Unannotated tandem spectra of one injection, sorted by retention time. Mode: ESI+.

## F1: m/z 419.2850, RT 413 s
strong (>30%): 91.0564 419.2846
medium (5-30%): 121.0143 184.9534 380.0629
weak (<5%): 86.0976 92.0614 202.9664 277.0167 333.1788

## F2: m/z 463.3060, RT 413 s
strong (>30%): 463.3093
medium (5-30%): 156.0755 337.1727
weak (<5%): 111.0440 186.0915 215.1010 338.1667 374.3132 377.2033 407.8667

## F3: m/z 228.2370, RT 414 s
strong (>30%): 228.2379
medium (5-30%): 100.0788 102.0928 103.0992 116.1055 116.1135 122.9519 130.1273 146.0693 149.0825

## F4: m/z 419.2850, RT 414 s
strong (>30%): 91.0572 419.2867
medium (5-30%): 184.9521 293.1403 333.1671
weak (<5%): 121.0137 171.0698 256.0240 287.9915 380.0567

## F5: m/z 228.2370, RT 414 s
strong (>30%): 116.1132 228.2363
medium (5-30%): 72.0470 95.0888 96.0881 100.0816 102.0975 117.1177 128.1133 130.1283

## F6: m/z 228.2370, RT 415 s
strong (>30%): 228.2376
medium (5-30%): 100.0809 102.0948 111.0839 124.1038 128.0576 130.1224 133.0619 141.0724 144.1384

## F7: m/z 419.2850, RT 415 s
strong (>30%): 91.0575 419.2825
medium (5-30%): 92.0616 121.0137 184.9511 293.1436 380.0577
weak (<5%): 186.9511 333.1764

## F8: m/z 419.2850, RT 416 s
strong (>30%): 91.0570 419.2836
medium (5-30%): 92.0615 184.9547 333.1715
weak (<5%): 121.0156 171.0671 243.0893 256.0273

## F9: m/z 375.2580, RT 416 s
strong (>30%): 249.1165 375.2570
medium (5-30%): 96.0834 119.0838 125.0011 127.0399 149.0295 171.0831 223.1342 226.1276

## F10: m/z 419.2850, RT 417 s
strong (>30%): 91.0581 419.2837
medium (5-30%): 184.9514 293.1434
weak (<5%): 92.0595 111.0424 121.0111 142.0624 171.0681 333.1768

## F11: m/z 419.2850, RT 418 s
strong (>30%): 419.2844
medium (5-30%): 91.0583
weak (<5%): 83.0121 121.0122 127.0418 142.0650 184.9531 256.0208 293.1455 333.1687

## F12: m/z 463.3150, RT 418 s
strong (>30%): 463.3091
medium (5-30%): 144.0533 347.8206 377.2133
weak (<5%): 87.0442 95.0537 98.0368 112.0548 127.0400 377.1905

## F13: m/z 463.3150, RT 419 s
strong (>30%): 463.3100
medium (5-30%): 111.0447 112.0462 159.1237 186.0816 199.0984 243.1221 337.1534 347.8205 378.2159

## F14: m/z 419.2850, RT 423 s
strong (>30%): 419.2828
medium (5-30%): 91.0509 91.0594 105.0716 293.1394
weak (<5%): 99.0910 112.0572 143.0676 155.0712 294.1456

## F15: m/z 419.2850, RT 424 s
strong (>30%): 419.2839
medium (5-30%): 107.0867 142.0600
weak (<5%): 91.0566 136.9827 143.0614 148.0763 171.0663 213.0937 276.7956

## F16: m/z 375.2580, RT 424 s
strong (>30%): 375.2562
medium (5-30%): 77.0384 111.0471 155.0746 157.0664 249.1161
weak (<5%): 98.0335 130.0824 184.1016 219.0137

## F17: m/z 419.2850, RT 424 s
strong (>30%): 419.2859
medium (5-30%): 91.0585 111.0818 143.0679 227.0099 293.1381 374.3072
weak (<5%): 77.0401 116.0728 206.1034

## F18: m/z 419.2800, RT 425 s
strong (>30%): 419.2812
medium (5-30%): 84.0166 91.0555 187.0788 197.9303 294.1328 333.1713 335.3480
weak (<5%): 84.0825 171.0826

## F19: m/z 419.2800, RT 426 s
strong (>30%): 419.2824
medium (5-30%): 97.0307 98.0380 112.0432 185.9613 245.0094 245.2076 257.9719 293.1346 376.3270

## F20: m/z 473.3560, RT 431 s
strong (>30%): 473.3490
medium (5-30%): 95.0847
weak (<5%): 93.0728 109.1064 110.1078 149.1351 163.1543 164.0835 315.2780 413.4604

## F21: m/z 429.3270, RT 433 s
strong (>30%): 429.3266
medium (5-30%): 261.1372
weak (<5%): 156.0856 170.0471 198.2275 327.1495 330.8305 345.1230 348.8395 400.8106

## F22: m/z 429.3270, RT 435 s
strong (>30%): 429.3307
medium (5-30%): 138.9818 210.1173 261.1289 365.8276
weak (<5%): 95.0865 151.1089 164.0251 172.1581 347.8161

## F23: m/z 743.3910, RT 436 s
strong (>30%): 497.2801 743.3942
medium (5-30%): 269.1182 270.1107 325.1317 409.2246 410.2141 415.1781 498.2843 499.2982

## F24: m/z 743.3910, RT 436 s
strong (>30%): 497.2829 498.2869 743.3918
medium (5-30%): 237.0858 269.1029 270.1120 287.1147 288.1217 325.1340 442.8459

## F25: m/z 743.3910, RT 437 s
strong (>30%): 497.2812 743.3950
medium (5-30%): 269.1063 287.1143 298.1348 325.1271 409.2296 410.2287 498.2993 604.3914

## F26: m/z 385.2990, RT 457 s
strong (>30%): 385.3026
medium (5-30%): 121.1025 184.0722 229.0879
weak (<5%): 99.0820 105.0701 125.0025 164.0983 198.9938 305.8636

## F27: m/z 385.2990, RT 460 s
strong (>30%): 385.2990
medium (5-30%): 82.0674 86.0978 110.1089 125.0089 186.1040 229.8868 236.2473 277.8648 287.8510

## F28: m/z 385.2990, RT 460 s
strong (>30%): 385.3005
medium (5-30%): 81.0756 124.9958 166.0685 180.9164 184.0777 255.0822 358.1667
weak (<5%): 67.0468 287.8512

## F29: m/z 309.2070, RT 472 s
strong (>30%): 209.8791 227.8834
medium (5-30%): 81.0727 123.0817 199.0092 210.8858 211.8867 227.9052 280.0406 293.1234

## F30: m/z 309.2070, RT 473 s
strong (>30%): 209.8772
medium (5-30%): 93.0706 149.0534 192.8765 207.8742 210.8828 227.8877 228.8967 250.9085 255.9501

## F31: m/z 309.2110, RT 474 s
strong (>30%): 209.8769
medium (5-30%): 135.0458 161.0989 189.8656 192.8684 210.8811 211.8619 227.8906 265.2384
weak (<5%): 105.0703

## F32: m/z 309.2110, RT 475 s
strong (>30%): 209.8754 210.8796
medium (5-30%): 198.9333 199.8218 205.9567 207.8676 227.8888 229.8833 263.9213 269.9115

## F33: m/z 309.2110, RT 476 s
strong (>30%): 209.8783 227.8886
medium (5-30%): 145.0609 161.0951 210.0590 210.8759 210.8930 250.9007
weak (<5%): 228.8900

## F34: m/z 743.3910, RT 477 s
strong (>30%): 269.1041 409.2357 410.2230 497.2778 743.3900
medium (5-30%): 97.0319 411.2389 498.2767 511.2910 571.2335

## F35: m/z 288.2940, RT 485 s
strong (>30%): 88.0776 158.9606
medium (5-30%): 70.0638 119.0816 145.0566 193.1073 217.0696 218.1247 244.2555 260.9882

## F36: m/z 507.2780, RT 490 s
strong (>30%): 507.2755
medium (5-30%): 183.9992 218.2678 268.1219 348.0983
weak (<5%): 126.1353 147.1286 270.2869 348.0536 428.3285

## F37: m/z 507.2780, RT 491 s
strong (>30%): 507.2814
medium (5-30%): 359.1870
weak (<5%): 95.0894 128.0396 219.1798 223.1028 268.9719 276.1107 297.0855 359.2117

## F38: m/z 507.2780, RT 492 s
strong (>30%): 507.2846
medium (5-30%): 93.0727 133.0895 218.0625 288.1393
weak (<5%): 187.0774 302.2856 368.4284 403.4045 417.2597

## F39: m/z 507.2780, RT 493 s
strong (>30%): 507.2824
medium (5-30%): 90.0674 225.1611 230.8743 289.0500 300.8479 323.0887 356.1529 424.9345 489.3251

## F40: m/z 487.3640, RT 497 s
strong (>30%): 487.3680
weak (<5%): 105.0716 136.9281 152.0623 267.1293 271.1021 305.1712 343.1501 420.0011 428.2456

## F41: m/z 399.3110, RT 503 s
strong (>30%): 399.3152
medium (5-30%): 79.0616 124.9998 184.0716
weak (<5%): 105.0741 109.1090 125.8946 257.2250 284.2661 343.8365

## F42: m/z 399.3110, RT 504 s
strong (>30%): 80.9728 95.0844 133.0718 177.0823 184.0822 192.8760 217.1596 218.9222 381.2446 385.0376

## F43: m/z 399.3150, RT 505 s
strong (>30%): 399.3181
medium (5-30%): 67.0477 86.1016 116.0535 165.1307 236.2340
weak (<5%): 72.0849 95.0870 165.0828 174.1436

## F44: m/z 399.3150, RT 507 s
strong (>30%): 399.3138
medium (5-30%): 96.0893 125.0032 172.0978 267.0874 278.0281 291.1160 296.2978
weak (<5%): 81.0792 230.2606

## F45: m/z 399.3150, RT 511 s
strong (>30%): 399.3149
medium (5-30%): 86.0952 125.0462 168.9972 264.2946 365.3193
weak (<5%): 101.0627 176.9974 270.1609 284.1203

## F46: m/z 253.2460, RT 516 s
strong (>30%): 98.0629
medium (5-30%): 93.0714 133.0198 146.0755 149.0067 185.1443 196.1349 218.9245 239.0655 247.1075

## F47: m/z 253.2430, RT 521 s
strong (>30%): 98.0644
medium (5-30%): 78.9881 81.0743 91.0620 99.0652 134.0149 147.0236 167.0792 200.9095 236.9427

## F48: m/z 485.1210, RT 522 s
strong (>30%): 485.1161
medium (5-30%): 219.1884 298.3225 363.1361 422.8104
weak (<5%): 84.0859 132.0527 176.9311 219.1733 227.9642

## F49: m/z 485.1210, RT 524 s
strong (>30%): 485.1218
medium (5-30%): 106.0903 132.0550 167.9630 227.9643
weak (<5%): 219.1744 281.0828 392.7724 397.2690 466.3107

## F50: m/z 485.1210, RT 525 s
strong (>30%): 485.1165
medium (5-30%): 150.1367 167.9604 219.1725 278.9014 283.0880 327.2022 365.1285
weak (<5%): 114.0730 386.8210

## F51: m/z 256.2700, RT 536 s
strong (>30%): 88.0773 102.0929
medium (5-30%): 71.0841 74.0614 81.0731 91.0559 93.0708 97.1016 116.1134 241.1618

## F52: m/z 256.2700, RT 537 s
strong (>30%): 116.1116 256.2699
medium (5-30%): 93.0745 127.0533 130.1210 135.1151 135.1302 147.1207 172.1734 241.8777

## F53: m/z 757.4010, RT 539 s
strong (>30%): 184.0772 525.3133 757.4075
medium (5-30%): 86.0978 255.0890 273.1003 437.2619 526.3116 557.2382 669.3539

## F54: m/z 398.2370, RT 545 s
strong (>30%): 149.0271
medium (5-30%): 121.0337 150.0318 240.1067 266.0835
weak (<5%): 267.0927

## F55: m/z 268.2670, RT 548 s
strong (>30%): 86.0989 268.2702
medium (5-30%): 69.0725 84.0825 99.0649 112.0832 156.1461
weak (<5%): 80.0562 103.9648 149.0752

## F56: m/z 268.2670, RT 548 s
strong (>30%): 86.0997 268.2678
medium (5-30%): 85.0906 140.1105 156.1414 253.0900
weak (<5%): 84.0881

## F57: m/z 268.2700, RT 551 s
strong (>30%): 86.0996 268.2695
medium (5-30%): 140.1124
weak (<5%): 84.0861 87.1039 142.1255 156.1468

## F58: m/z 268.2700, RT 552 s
strong (>30%): 86.1000 268.2694
medium (5-30%): 85.0965 87.1007 140.1118
weak (<5%): 84.0842 112.0779 142.1267

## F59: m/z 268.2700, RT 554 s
strong (>30%): 86.0999 268.2692
medium (5-30%): 84.0809 102.0970
weak (<5%): 112.0808 140.1123 141.9735 147.9803 156.1466 159.0725

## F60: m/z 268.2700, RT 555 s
strong (>30%): 86.0996 268.2715
medium (5-30%): 91.0666 103.0946 142.1219 156.1401
weak (<5%): 71.0835 100.0825 168.1739 249.8478

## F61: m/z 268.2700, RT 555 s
strong (>30%): 86.0913 86.1003 268.2698
medium (5-30%): 69.0733 84.0816 85.1027 92.9623 109.1073 216.0824 226.1577

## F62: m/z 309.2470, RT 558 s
strong (>30%): 91.0583 135.0477 161.1011
medium (5-30%): 95.0893 105.0729 107.0493 107.0879 118.0812 133.1063 146.0782

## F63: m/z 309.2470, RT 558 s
strong (>30%): 135.0467 161.1005
medium (5-30%): 77.0419 79.0593 81.0737 91.0570 105.0730 107.0505 118.0826 146.0756

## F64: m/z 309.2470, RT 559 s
strong (>30%): 135.0479 161.1002
medium (5-30%): 91.0596 93.0730 105.0743 118.0832 136.0546 146.0770 147.0778 162.1048

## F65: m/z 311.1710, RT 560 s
strong (>30%): 135.0488 161.0997
medium (5-30%): 77.0415 91.0577 105.0721 107.0526 118.0797 136.0518 146.0764 162.1057

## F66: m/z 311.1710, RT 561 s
strong (>30%): 135.0474 161.1001
medium (5-30%): 91.0574 105.0745 107.0520 118.0808 146.0759 162.1037 191.0082 248.9932

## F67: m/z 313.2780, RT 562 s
strong (>30%): 191.0058 207.0359 248.9915 265.0270 267.0112 281.0586
medium (5-30%): 73.0489 192.0063 192.9948 209.0177

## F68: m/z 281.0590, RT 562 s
strong (>30%): 69.0723 81.0732 83.0879 91.0590 95.0938 107.0887 121.1024 128.1149 205.0222 248.9916

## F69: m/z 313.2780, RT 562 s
strong (>30%): 191.0038 192.9869 207.0363 248.9955 265.0265 281.0578 282.0576
medium (5-30%): 249.9974 250.9753 267.0110

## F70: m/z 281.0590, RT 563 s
strong (>30%): 107.0886 114.0922 121.1084 135.1179 248.9944
medium (5-30%): 111.0867 191.1223 205.0072 222.9442 249.9900

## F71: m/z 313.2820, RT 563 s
strong (>30%): 191.0081 207.0375 248.9938 265.0291 281.0574
medium (5-30%): 73.0508 86.0602 205.0222 250.9744 266.0276

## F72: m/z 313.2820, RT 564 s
strong (>30%): 248.9933 265.0260
medium (5-30%): 109.1032 191.0060 192.9799 207.0387 249.9836 250.0007 250.9854 281.0555

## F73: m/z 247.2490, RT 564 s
strong (>30%): 124.0911 162.9704 191.0076
medium (5-30%): 77.0412 93.0723 95.0881 148.0906 164.9879 177.1038 207.0302

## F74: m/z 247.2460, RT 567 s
strong (>30%): 124.0916
medium (5-30%): 77.0419 83.0663 93.0740 107.0648 133.1064 149.1322 165.1185
weak (<5%): 78.9842 95.0870

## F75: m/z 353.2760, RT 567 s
strong (>30%): 93.0745 95.0830 95.0902 105.0736 109.0694 165.1318 291.2356
medium (5-30%): 107.0877 119.0886 123.1190

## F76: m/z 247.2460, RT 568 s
strong (>30%): 124.0909
medium (5-30%): 79.0559 83.0622 91.0595 107.0621 125.0978 148.0918 149.0961 149.9088 191.0050

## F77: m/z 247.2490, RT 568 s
strong (>30%): 124.0911
medium (5-30%): 71.9455 79.0574 83.0654 95.0852 107.0629 109.0764 118.9281 190.9994
weak (<5%): 179.0799

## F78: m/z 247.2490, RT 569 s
strong (>30%): 124.0902
medium (5-30%): 107.0630 124.1399 125.0873 176.0667 203.0851
weak (<5%): 79.0546 132.8989 167.9246 230.1472

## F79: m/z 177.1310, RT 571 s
strong (>30%): 91.0574 105.0722 115.0583 117.0729 119.0893
medium (5-30%): 77.0414 92.0629 103.0584 107.0519 122.0764

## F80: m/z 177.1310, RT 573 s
strong (>30%): 77.0412 91.0573 105.0729 115.0583 117.0739 119.0885 122.0757
medium (5-30%): 107.0540 129.0750 133.1051

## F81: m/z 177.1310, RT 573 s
strong (>30%): 91.0569 105.0755 107.0529 119.0881
medium (5-30%): 77.0432 103.0617 115.0574 122.0762 133.1083 137.0997

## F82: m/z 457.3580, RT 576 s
strong (>30%): 457.3575
medium (5-30%): 261.1345 398.1975
weak (<5%): 81.0726 111.1195 115.0636 118.9303 131.0743 201.1346 299.8132

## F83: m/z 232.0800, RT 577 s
strong (>30%): 176.0671 177.0697 203.0758
medium (5-30%): 151.0500 151.0600 175.0527 178.0750 201.0608 202.0676 204.0849

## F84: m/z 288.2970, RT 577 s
strong (>30%): 105.0345 176.0646 177.0739 203.0775 204.0877 232.0821
medium (5-30%): 77.0415 88.0747 152.0500 178.0840

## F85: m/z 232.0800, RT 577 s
strong (>30%): 151.0571 176.0656 177.0715 203.0786
medium (5-30%): 77.0440 150.0495 152.0614 178.0736 201.0640 204.0896

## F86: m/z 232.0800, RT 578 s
strong (>30%): 176.0655 177.0689 203.0777
medium (5-30%): 151.0569 175.0581 178.0683 202.0700 204.0847 205.0868 232.0766

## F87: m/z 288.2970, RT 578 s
strong (>30%): 88.0761 105.0374 176.0630 177.0711 203.0792 204.0860 232.0848
medium (5-30%): 106.0890 151.0592 178.0714

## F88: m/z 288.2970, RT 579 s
strong (>30%): 176.0650 177.0763 203.0771 204.0855
medium (5-30%): 88.0802 104.0513 105.0360 106.0891 178.0811 232.0829

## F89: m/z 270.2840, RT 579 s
strong (>30%): 102.0945 203.0792 270.2847
medium (5-30%): 88.0787 116.1085 156.9696 176.0687 177.0742 204.0821 232.0795

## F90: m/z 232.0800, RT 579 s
strong (>30%): 151.0600 176.0636 177.0704 203.0764 204.0777
medium (5-30%): 130.0656 150.0499 177.0869 178.0737 202.0744

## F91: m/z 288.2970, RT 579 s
strong (>30%): 88.0782 150.0913 176.0654 177.0715 203.0798 204.0843 232.0791
medium (5-30%): 105.0366 106.0919 151.0594

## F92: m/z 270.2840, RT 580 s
strong (>30%): 102.0943 270.2848
medium (5-30%): 88.0819 116.1057 176.0676 177.0750 203.0811 204.0862 205.0929 232.0794

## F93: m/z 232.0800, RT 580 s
strong (>30%): 151.0551 176.0653 177.0774 202.0697 203.0794
medium (5-30%): 119.0435 167.0965 167.1366 204.0830 205.0747

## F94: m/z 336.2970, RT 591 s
strong (>30%): 72.0476 93.0726 95.0885 107.0889 109.0673 148.1234 165.1362
medium (5-30%): 119.0959 133.1013 258.8870

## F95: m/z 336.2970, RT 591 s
strong (>30%): 72.0470 81.0683 83.0869 93.0734 95.0883 109.0674 114.0929 119.0880 165.1314 276.9049

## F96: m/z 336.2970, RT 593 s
strong (>30%): 81.0723 95.0891 97.1024 109.1064
medium (5-30%): 67.0573 83.0867 91.0570 93.0736 109.0688 110.1125

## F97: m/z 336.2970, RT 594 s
strong (>30%): 81.0719 93.0740 95.0892 109.1047
medium (5-30%): 91.0550 97.1020 107.0891 111.0863 163.1452 175.1465

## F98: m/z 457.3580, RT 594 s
strong (>30%): 457.3589
medium (5-30%): 378.1696
weak (<5%): 133.1047 232.0255 283.7868 342.8236 368.2824 374.7971 395.9313 442.3179

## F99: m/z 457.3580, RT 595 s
strong (>30%): 457.3556
weak (<5%): 91.0506 93.0684 102.0737 105.0755 206.2024 220.9158 242.2479 310.1176 442.1136

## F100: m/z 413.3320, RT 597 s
strong (>30%): 413.3293
medium (5-30%): 86.9331 116.0557 299.2532
weak (<5%): 118.0697 119.0858 169.1404 194.0665 329.9955 372.1377

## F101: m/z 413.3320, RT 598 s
strong (>30%): 413.3295
medium (5-30%): 116.0576 116.1568 266.0721 291.1100
weak (<5%): 87.0272 87.0482 111.0635 319.3248 405.4945

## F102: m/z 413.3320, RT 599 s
strong (>30%): 413.3333
medium (5-30%): 75.0296 97.0452 116.0570 344.2133 400.1487
weak (<5%): 172.1242 230.2451 278.8927 295.2889

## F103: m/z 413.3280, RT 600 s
strong (>30%): 413.3291
medium (5-30%): 172.1157 199.0087 222.1121 286.0125 343.2744 373.7950
weak (<5%): 88.9529 105.0726 172.1294

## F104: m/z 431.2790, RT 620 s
strong (>30%): 120.9808 149.0258 287.1737 344.3403
medium (5-30%): 82.0703 91.0623 156.0242 287.0304 311.3186 312.3105

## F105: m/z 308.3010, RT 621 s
strong (>30%): 72.0473
medium (5-30%): 81.0710 91.0583 95.0864 100.0790 114.0939 128.1120 209.8755 227.8889
weak (<5%): 208.8642

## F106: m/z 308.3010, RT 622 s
strong (>30%): 72.0479
medium (5-30%): 67.0552 79.0570 81.0735 91.0554 95.0886 100.0818 114.0950 142.1259 209.8863

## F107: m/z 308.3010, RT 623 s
strong (>30%): 72.0464
medium (5-30%): 79.0570 95.0901 96.0923 100.0765 112.1131 114.0977 142.1268 209.8796 227.8960

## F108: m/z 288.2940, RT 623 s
strong (>30%): 88.0766 106.0882 288.2954
medium (5-30%): 70.0663 71.0194 89.0829 95.0825 102.0958 108.0863 124.0871

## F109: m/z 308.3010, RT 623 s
strong (>30%): 72.0475 114.0969
medium (5-30%): 67.0321 67.0582 73.0522 81.0762 83.0875 91.0522 100.0807 209.8822

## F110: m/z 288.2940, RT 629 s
strong (>30%): 88.0790 288.2965
medium (5-30%): 70.0683 71.0610 91.0659 106.0890 109.1045 163.0695 177.0806 246.1187

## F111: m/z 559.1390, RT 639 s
strong (>30%): 559.1361
weak (<5%): 131.0707 164.9231 215.1486 236.2358 245.1421 281.1297 284.0515 330.2193 471.1665

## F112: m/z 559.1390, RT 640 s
strong (>30%): 559.1415
weak (<5%): 89.0634 139.0836 144.0839 154.0233 236.2502 267.0346 292.8148 417.2700 521.3478

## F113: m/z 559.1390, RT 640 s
strong (>30%): 559.1378
weak (<5%): 269.0008 283.0571 284.0581 427.2989

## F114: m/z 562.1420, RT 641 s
strong (>30%): 562.1434
medium (5-30%): 210.1881
weak (<5%): 226.8814 268.9654 277.1813 277.8077 284.1917 405.9123 453.1773 543.2962

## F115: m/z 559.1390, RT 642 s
strong (>30%): 559.1393
weak (<5%): 122.1088 175.1242 236.2360 283.0689 497.0028

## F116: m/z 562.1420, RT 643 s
strong (>30%): 118.0854 155.0885 367.8065 562.1439
medium (5-30%): 120.0881 205.1676 271.7160 277.8065 294.1925 402.2209

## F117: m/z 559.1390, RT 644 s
strong (>30%): 559.1413
weak (<5%): 95.0528 95.9155 145.1070 173.0820 201.1304 236.2374 359.2601 518.4065 550.0475

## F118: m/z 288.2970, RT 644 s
strong (>30%): 70.0684 88.0795 106.0906 288.2968
medium (5-30%): 92.0671 102.0944 135.1031 140.9537 244.2657 252.9540
